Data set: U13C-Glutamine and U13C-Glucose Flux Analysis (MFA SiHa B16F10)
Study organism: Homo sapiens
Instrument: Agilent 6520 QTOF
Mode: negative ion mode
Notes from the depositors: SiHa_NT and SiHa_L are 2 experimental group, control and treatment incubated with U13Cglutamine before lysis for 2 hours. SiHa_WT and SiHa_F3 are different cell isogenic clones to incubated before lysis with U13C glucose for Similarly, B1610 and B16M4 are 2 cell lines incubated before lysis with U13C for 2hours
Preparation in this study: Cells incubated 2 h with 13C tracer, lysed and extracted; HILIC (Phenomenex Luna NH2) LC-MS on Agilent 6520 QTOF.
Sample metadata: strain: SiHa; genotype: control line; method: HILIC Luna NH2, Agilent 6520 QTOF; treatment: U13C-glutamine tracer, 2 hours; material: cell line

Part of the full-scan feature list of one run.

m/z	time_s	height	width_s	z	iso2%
304.170	890	9.8e2	17	-	-
306.067	892	1.6e3	9	-	-
256.899	892	1.3e3	18	-	-
390.135	892	9.2e2	18	-	-
196.923	894	1.2e3	13	-	-
249.033	896	1.2e3	7	-	-
325.023	897	1.4e3	27	-	-
154.063	897	1.0e3	17	-	-
192.070	898	1.4e3	33	-	-
234.920	898	1.3e3	31	-	-
173.106	898	1.1e3	23	-	-
489.284	898	1.1e3	14	1	-
235.179	899	1.0e3	67	-	-
275.109	900	1.6e3	8	-	-
233.923	901	1.2e3	11	-	-
475.302	901	1.1e3	18	-	-
118.951	902	1.0e3	8	-	-
193.055	903	1.2e3	48	-	-
233.047	904	1.7e3	23	-	-
274.054	904	9.9e2	18	-	-
247.044	905	2.2e3	37	-	-
253.021	906	1.2e3	14	-	-
249.036	907	1.2e3	14	-	-
234.924	907	1.2e3	12	-	-
345.089	907	1.1e3	19	-	-
489.293	907	9.3e2	14	-	-
210.930	907	8.9e2	25	-	-
511.124	908	2.7e3	22	-	-
177.037	908	2.4e3	14	-	-
196.992	908	9.1e2	6	-	-
153.067	910	9.8e2	9	-	-
533.105	911	1.6e3	19	-	-
289.066	912	1.2e3	15	-	-
274.086	913	1.4e3	4	-	-
127.052	913	9.4e2	27	-	-
260.090	914	2.9e3	18	-	-
210.088	914	1.9e3	24	-	-
796.226	914	1.5e3	18	1	-
184.110	914	1.1e3	11	-	-
153.066	915	1.4e3	26	-	-
155.081	915	1.4e3	25	-	-
238.080	915	1.2e3	26	-	-
177.034	916	2.8e3	31	-	-
651.115	916	2.6e3	17	1	27
160.008	916	2.4e3	27	-	-
640.158	916	2.0e3	20	-	-
167.042	916	1.4e3	32	-	-
410.053	916	1.2e3	14	-	-
198.086	916	1.2e3	24	-	-
818.206	916	1.1e3	18	1	-
141.065	916	1.0e3	23	-	-
679.105	917	3.0e3	21	-	-
260.087	917	2.6e3	17	-	-
308.233	917	1.1e3	11	-	-
174.057	917	1.0e3	8	-	-
143.103	917	9.8e2	17	-	-
277.109	918	1.3e3	19	-	-
695.078	918	1.2e3	21	1	26
211.081	918	9.8e2	32	-	-
366.016	919	3.1e3	32	-	-
333.075	919	2.3e3	24	-	-
154.027	919	1.9e3	17	-	-
335.098	919	1.4e3	9	-	-
193.058	919	1.1e3	17	-	-
673.097	920	1.8e3	20	1	25
352.039	920	1.3e3	24	-	-
289.071	920	1.1e3	14	-	-
638.145	920	1.0e3	12	-	-
680.109	920	9.2e2	19	-	-
263.005	921	2.7e3	43	1	-
145.061	921	1.4e3	20	-	-
313.089	921	1.4e3	17	-	-
387.998	921	1.2e3	42	-	-
184.108	921	1.1e3	16	-	-
605.994	921	1.0e3	23	-	-
682.113	922	2.7e3	17	1	27
197.057	922	1.4e3	20	-	-
181.063	922	1.3e3	26	-	-
372.022	923	2.5e3	35	1	-
806.988	923	1.5e3	177	-	-
185.057	923	9.4e2	20	-	-
356.048	924	2.6e3	18	-	-
704.097	924	9.7e2	12	-	-
318.077	926	2.5e3	32	1	-
255.233	926	1.6e3	65	-	-
405.156	926	1.5e3	23	-	-
199.968	926	1.3e3	18	-	-
604.991	927	1.8e3	17	-	-
157.123	927	1.6e3	36	-	-
233.045	927	1.5e3	27	-	-
155.077	927	1.3e3	11	-	-
304.061	929	1.2e3	28	-	-
143.107	929	1.1e3	26	-	-
391.002	929	9.9e2	15	-	-
217.099	929	9.1e2	23	-	-
325.023	930	1.3e3	24	-	-
195.040	930	1.3e3	23	-	-
130.087	930	1.0e3	18	-	-
243.091	930	1.0e3	9	-	-
391.006	932	1.0e3	20	-	-
